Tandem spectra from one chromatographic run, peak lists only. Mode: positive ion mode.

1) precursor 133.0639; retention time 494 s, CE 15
115.963=100
126.957=76
120.084=69
117.960=61

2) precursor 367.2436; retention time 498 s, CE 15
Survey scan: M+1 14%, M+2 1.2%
306.282=100
213.069=55
236.056=48
229.064=46
128.055=39
205.209=39
212.103=35
274.159=33
100.042=31
136.077=30

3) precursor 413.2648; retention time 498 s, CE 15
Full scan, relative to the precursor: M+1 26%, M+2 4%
217.086=100
258.225=100
137.984=79
229.050=69
131.090=61
301.138=59
413.270=59
179.909=55
114.982=52
226.218=52
290.081=52

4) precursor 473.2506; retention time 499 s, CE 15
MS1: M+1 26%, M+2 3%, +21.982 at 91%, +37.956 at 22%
473.254=100
353.798=24
430.001=22
415.426=21
386.427=18
431.328=18
392.302=17
192.048=16
351.216=16
270.301=16
434.957=16
153.128=15
269.191=14
441.447=14
467.397=14
312.377=14
320.784=14
173.856=14
395.783=13
446.311=13
464.256=13
152.874=13
429.443=13
230.994=12
249.717=12
416.985=12
170.104=12
126.099=12
349.795=12
407.129=12
438.285=12
199.026=12
131.923=12
271.088=12
379.305=12
414.748=12

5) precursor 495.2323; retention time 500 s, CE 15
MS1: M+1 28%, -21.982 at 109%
495.231=100
369.276=6
206.787=5
435.214=5
391.470=5
400.252=5
101.936=4
118.070=4
289.111=4
422.154=4
343.996=4
390.734=3
393.690=3
478.336=3
309.202=3
158.836=3
228.218=3
317.043=3
133.991=3
210.969=3
331.098=3
338.421=3
400.739=3
278.726=3
386.701=3
457.207=3
460.003=3
430.501=3
179.995=2
267.171=2
375.253=2
380.462=2
392.213=2
148.982=2
184.887=2
188.219=2

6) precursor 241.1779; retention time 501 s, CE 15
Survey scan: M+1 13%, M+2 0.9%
213.126=100
128.065=81
100.975=68
133.103=67
185.024=62
107.059=51
114.872=51
173.107=46
211.110=41
156.078=38

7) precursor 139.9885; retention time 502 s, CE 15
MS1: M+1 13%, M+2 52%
140.082=100

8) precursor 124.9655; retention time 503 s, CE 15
109.566=100
109.372=89
120.038=76
116.492=52
120.006=43
105.155=41
113.452=41
111.532=37
105.438=33
108.245=33
107.775=30
113.004=30

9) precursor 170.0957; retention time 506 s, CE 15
132.057=100
170.094=55
130.065=48
104.027=37
153.072=35
100.958=21
141.072=20

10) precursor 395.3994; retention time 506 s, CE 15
220.174=100
124.089=66
257.194=58
228.067=40
350.213=40
121.100=32
145.104=30
204.001=30
239.096=30
244.889=30
256.264=28

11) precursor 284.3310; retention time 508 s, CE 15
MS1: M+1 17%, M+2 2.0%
284.332=100
262.829=7
250.210=6
160.102=6
226.774=5
275.942=5
207.238=5
125.964=5
184.206=5
261.841=4
251.849=4
271.251=4
108.934=4
199.057=4
219.130=4
118.867=3
223.942=3
227.031=3
141.816=3
152.116=3
156.815=3
167.961=3
186.158=3
269.070=3
173.974=3
131.055=3
239.951=3
177.998=3
159.065=2
171.082=2
146.979=2
185.240=2
199.831=2
273.696=2
181.833=2
259.956=2

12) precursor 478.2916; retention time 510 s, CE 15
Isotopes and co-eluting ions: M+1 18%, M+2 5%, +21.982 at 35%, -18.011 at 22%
399.301=100
192.021=76
259.024=73
167.040=70
302.884=70
170.044=65
277.217=65
433.103=65
364.800=62
151.077=53
301.816=51
308.936=51
417.240=51
303.226=49
441.293=49
320.903=43
381.106=43
432.945=43
206.994=41
297.838=41
318.977=41

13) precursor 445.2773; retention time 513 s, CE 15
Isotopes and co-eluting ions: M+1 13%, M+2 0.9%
283.264=100
336.113=95
238.884=91
404.921=74
420.981=67
182.878=65
186.123=63
385.389=63
257.215=56
318.765=56
445.275=49
239.869=44
243.281=44
301.766=44
417.182=44
189.060=40
384.021=40
227.108=37
290.872=37
144.995=33
164.076=33

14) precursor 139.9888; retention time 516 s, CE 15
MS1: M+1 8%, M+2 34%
112.404=100
122.768=21

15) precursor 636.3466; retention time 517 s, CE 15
636.340=100
636.351=75
507.277=10
537.671=5
511.683=5
271.158=4
583.063=4
420.229=3
268.101=3
287.145=3
315.175=3
568.297=3
423.263=3
260.817=3
364.767=3
472.233=3
560.804=3
394.788=2
347.173=2
383.699=2
239.107=2
395.066=2
488.137=2
564.390=2
570.294=2
532.608=2
590.389=2
488.253=2
553.645=2
562.968=2
375.202=2
378.768=2
400.865=2
551.297=2
607.345=2
632.118=2

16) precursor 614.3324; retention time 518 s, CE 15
614.336=100
526.188=4
397.219=4
240.007=4
360.208=3
479.245=2
105.073=2
202.081=2
373.695=2
375.197=2
380.699=2
238.920=2
125.060=2
184.889=2
193.042=2
450.536=2
612.325=2
271.150=1
283.260=1
503.789=1
184.075=1
530.733=1
398.221=1
597.878=1
601.852=1
377.202=1
394.713=1
607.825=1
505.827=1
555.084=1
567.307=1
572.467=1
147.082=1
595.254=1
611.325=1
348.166=1

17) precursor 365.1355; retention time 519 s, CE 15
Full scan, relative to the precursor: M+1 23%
365.138=100
324.716=6
285.134=6
349.854=5
210.242=5
120.879=5
202.986=5
270.918=4
174.112=4
280.094=4
321.726=4
341.926=4
186.057=4
104.113=4
156.917=4
282.134=4
287.130=4
335.116=4
343.359=4
133.955=4
215.886=4
185.888=4
208.926=4
245.802=4
259.886=3
318.052=3
145.906=3
336.175=3
193.962=3
164.933=3
213.949=3
335.318=3
154.068=3
199.148=3
216.027=3
235.231=3

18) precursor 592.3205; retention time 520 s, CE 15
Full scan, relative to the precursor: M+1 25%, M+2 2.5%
592.321=100
349.723=5
287.148=5
505.222=4
301.350=3
540.101=3
180.106=3
312.132=3
401.237=3
535.486=3
384.849=3
425.510=3
493.535=3
545.175=3
551.348=2
381.971=2
349.773=2
440.968=2
551.834=2
199.095=2
332.832=2
522.563=2
559.283=2
164.934=2
524.036=2
305.996=2
496.993=2
208.169=2
315.189=2
548.308=2
555.300=2
447.812=2
561.933=2
147.965=2
456.737=2
480.680=2

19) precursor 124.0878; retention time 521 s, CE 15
115.471=100
102.347=77

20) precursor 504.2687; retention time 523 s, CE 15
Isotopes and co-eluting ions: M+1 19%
504.268=100
464.149=12
194.053=11
211.079=10
482.896=10
265.198=10
447.471=10
411.905=9
312.315=9
119.984=9
455.835=8
483.944=8
192.028=8
395.689=8
141.861=8
142.170=8
303.153=8
483.222=8
159.862=7
184.107=7
298.333=7
381.117=7
122.856=7
247.867=7
275.021=7
375.188=7
406.255=6
244.960=6
345.345=6
493.984=6
280.146=6
146.923=6
188.039=6
299.674=6
316.901=6
337.195=6

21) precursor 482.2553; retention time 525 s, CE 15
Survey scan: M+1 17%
219.064=100
340.295=88
141.003=80
217.093=68
170.944=68
339.036=63
389.374=59
427.215=59
458.170=54
149.109=51
347.810=51
122.844=49
415.774=49
325.216=46
429.144=41
245.198=37
341.296=37
381.706=37
482.255=37
151.036=34
344.814=34

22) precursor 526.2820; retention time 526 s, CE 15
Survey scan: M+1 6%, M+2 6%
167.914=100
273.979=100
373.191=100
236.119=66
524.493=63
224.024=53
365.104=53
386.372=50
202.884=47
476.861=47
178.961=44

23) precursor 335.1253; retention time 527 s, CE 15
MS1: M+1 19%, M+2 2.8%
213.916=100
221.788=77
145.156=74
245.172=74
137.978=63
230.187=63
300.905=60
247.832=56
115.889=53
123.049=52
265.319=52
312.351=50
162.866=48
261.845=48
312.027=48
318.839=48
127.112=47
303.674=47
130.049=47
201.988=45
312.734=45
169.882=44
192.800=44
313.066=44
102.911=43
112.904=42
292.265=42
203.254=40
206.140=39
273.056=39
303.953=39
119.883=37
148.967=37
189.835=37
257.166=37
282.954=37

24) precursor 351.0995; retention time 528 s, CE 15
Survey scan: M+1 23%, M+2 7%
343.895=100
246.740=78
335.769=73
248.178=69
306.159=53
184.047=53
166.890=49
175.955=49
248.265=47
269.069=41
127.054=39
308.915=39
253.080=37
239.146=33
309.217=31
249.097=29

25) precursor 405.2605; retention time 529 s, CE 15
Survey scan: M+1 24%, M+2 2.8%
405.259=100
362.763=23
289.213=18
249.793=11
177.055=10
154.970=9
244.099=9
124.973=9
288.035=8
136.865=8
197.131=8
318.993=8
231.139=7
271.125=6
319.101=6

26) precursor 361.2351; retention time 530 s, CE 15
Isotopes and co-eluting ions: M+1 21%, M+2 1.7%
174.094=100
260.114=90
210.144=77
353.156=50
283.266=48
315.236=40
319.165=40
104.965=31
135.102=31
182.072=31

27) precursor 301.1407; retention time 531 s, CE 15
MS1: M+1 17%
157.949=100
240.908=86
301.139=69
237.900=63
184.912=58
248.048=55
184.920=51
251.931=51
290.868=51
147.993=50
153.180=49
226.867=49
142.043=48
261.081=46
173.085=45
194.928=43
230.937=43
292.828=43
140.868=40
178.816=40
239.748=40
268.188=40
221.045=38
154.896=37
154.981=37
162.975=37
204.253=37
248.950=37
253.948=37
265.112=37
150.054=35
170.059=35
280.851=35
170.105=35
184.116=34
231.039=34

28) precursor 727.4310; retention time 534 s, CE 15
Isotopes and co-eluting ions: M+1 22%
727.430=100
683.905=19
475.096=12
609.291=11
537.300=10
382.832=8
661.393=8
516.893=7
705.794=7
112.900=7
548.875=7
495.256=6
484.738=6
517.305=6
725.377=6
603.343=6
379.084=6
380.837=6
422.893=5
441.737=5
570.750=5
216.837=5
393.738=5
706.100=5
385.172=5
620.910=5
321.004=4
348.816=4
362.760=4
525.435=4
559.655=4
595.339=4
504.835=4
514.777=4
542.642=4
508.280=4

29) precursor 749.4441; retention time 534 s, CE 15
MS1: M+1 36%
749.443=100
668.680=25
716.673=23
747.428=19
156.044=16
216.837=16
202.068=15
323.807=14
213.114=14
616.849=14
439.859=13
310.027=12
645.748=12
140.071=12
374.168=12
511.679=10
634.101=10
720.957=10
342.939=9
489.148=9
601.421=9
533.094=8
568.604=8
478.759=8
569.644=8
570.865=8
492.577=7
135.003=7
251.197=7
426.878=7
530.710=7
573.167=7

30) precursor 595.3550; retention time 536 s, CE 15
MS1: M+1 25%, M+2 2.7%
595.354=100
175.002=3
326.941=3
553.297=3
435.212=3
390.820=3
532.293=2
510.335=2
510.219=2
570.022=2
466.044=2
195.949=2
310.244=2
444.304=2
502.498=2
162.865=2
564.079=2
375.197=1
533.875=1
545.291=1
342.166=1
568.042=1
248.148=1
262.318=1
282.128=1
325.098=1
358.967=1
395.682=1
424.307=1
439.836=1
516.620=1
552.310=1
406.869=1
573.425=1
125.898=1
564.213=1

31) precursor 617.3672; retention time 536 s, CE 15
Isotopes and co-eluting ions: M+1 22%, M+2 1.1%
617.366=100
382.972=5
271.172=4
530.310=4
216.839=4
343.134=4
462.951=3
454.278=3
605.926=3
256.977=3
589.843=3
128.132=3
271.958=3
359.843=3
534.049=3
296.231=3
471.345=3
613.591=2
609.883=2
591.550=2
160.088=2
605.358=2
289.848=2
578.013=2
282.821=2
350.699=2
594.373=2
346.795=2
376.414=2
470.433=2
497.925=2
203.064=2
575.257=2
215.059=2
261.786=2
490.448=2

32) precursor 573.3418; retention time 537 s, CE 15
573.339=100
147.117=5
315.174=4
453.661=4
511.283=4
549.844=4
350.848=4
511.486=3
554.502=3
345.124=3
429.304=3
371.855=3
371.009=2
397.259=2
317.044=2
271.159=2
344.799=2
356.818=2
405.327=2
530.557=2
303.797=2
199.855=2
316.200=2
369.891=2
397.773=2
121.065=2
338.765=2
435.359=2
491.287=2
325.900=1
395.964=1
521.427=1

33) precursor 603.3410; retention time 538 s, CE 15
603.344=100
184.073=49
292.229=47
390.227=37
445.790=37
600.051=31
410.334=30
116.991=28
590.635=28
321.240=26
501.217=26
502.775=26
527.089=26
274.905=24
482.753=24
200.856=22
444.779=22
180.894=21
288.806=20
375.672=19
399.833=19
401.057=19
420.815=19
426.745=19
518.474=19
576.683=19
304.768=17
308.917=17
420.724=17
200.868=17
222.923=16
471.306=16
485.426=16
339.160=15
428.277=15
222.889=14

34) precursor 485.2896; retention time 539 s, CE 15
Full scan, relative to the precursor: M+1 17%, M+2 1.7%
485.289=100
449.036=9
287.145=9
331.166=6
174.121=6
359.185=5
114.143=5
221.202=5
259.291=5
423.852=5
356.281=5
336.131=5
426.006=4
352.356=4
456.783=4
352.840=4
442.239=4
473.286=4
251.317=4
406.225=4
369.104=4
378.217=4
353.101=4
427.015=4
479.237=4
385.306=4
229.107=3
312.831=3
425.744=3
445.362=3
443.807=3
121.068=3
367.771=3
395.361=3
431.004=3
459.707=3

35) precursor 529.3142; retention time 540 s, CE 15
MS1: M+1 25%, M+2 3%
529.314=100
462.155=18
464.775=13
245.127=12
395.061=11
269.118=9
336.678=9
188.030=9
216.839=8
385.760=8
400.331=8
287.145=7
486.250=7
194.961=7
290.219=7
425.401=7
479.032=7
492.291=7
364.830=6
263.234=6
444.459=6
473.126=6
205.074=6
209.830=6
441.167=6
478.761=6
245.152=5
364.805=5
383.050=5
495.254=5
505.449=5
506.690=5
258.822=5
282.851=5
112.112=5
336.779=5

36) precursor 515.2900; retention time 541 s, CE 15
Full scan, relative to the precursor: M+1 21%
121.031=100
271.907=71
183.115=67
249.968=67
515.289=63
199.091=59
243.140=57
216.837=55
386.808=53
247.205=49
137.111=45
366.809=43
392.945=41
236.869=39
442.383=39
497.403=39
214.057=37
103.038=35
272.798=35
444.361=35
142.939=33
371.047=33
379.110=33
197.909=31
134.985=29

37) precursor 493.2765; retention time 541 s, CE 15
211.189=100
202.044=79
446.366=62
122.950=60
355.425=57
453.254=57
446.897=55
360.791=52
283.016=48
484.218=48
204.009=45
216.840=45
235.056=45
371.042=45
493.279=45
373.950=40
139.076=36
241.051=36
463.781=36
264.157=33

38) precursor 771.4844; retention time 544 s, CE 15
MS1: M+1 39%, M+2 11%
771.484=100
164.023=1
237.275=1
128.122=1
331.845=1
521.748=1
485.264=1
573.718=1
603.349=1
565.535=1
656.326=1
571.242=1
559.702=1
378.067=1
126.065=1
670.515=1
285.168=1
493.966=1
738.444=1
685.374=1
494.078=1
591.139=1
633.950=1
653.039=1
465.167=1
658.126=1
199.094=1
546.633=1
331.178=1
310.903=1
379.692=1
537.087=1
685.393=1
518.593=1
115.927=1
349.748=1

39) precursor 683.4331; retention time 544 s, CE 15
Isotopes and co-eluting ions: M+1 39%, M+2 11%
683.431=100
597.328=3
419.224=1
598.326=1
597.312=1
243.120=1
391.196=1
597.339=1
496.135=1

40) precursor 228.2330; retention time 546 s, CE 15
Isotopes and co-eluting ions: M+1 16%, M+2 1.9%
228.234=100
168.039=60
171.098=51
106.068=42
184.086=42
144.068=34
131.061=29
145.088=28
189.110=27
172.103=25
225.753=21
173.119=18
189.076=18
158.088=17
161.106=15
184.114=15

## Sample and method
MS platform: Waters SYNAPT G2-S
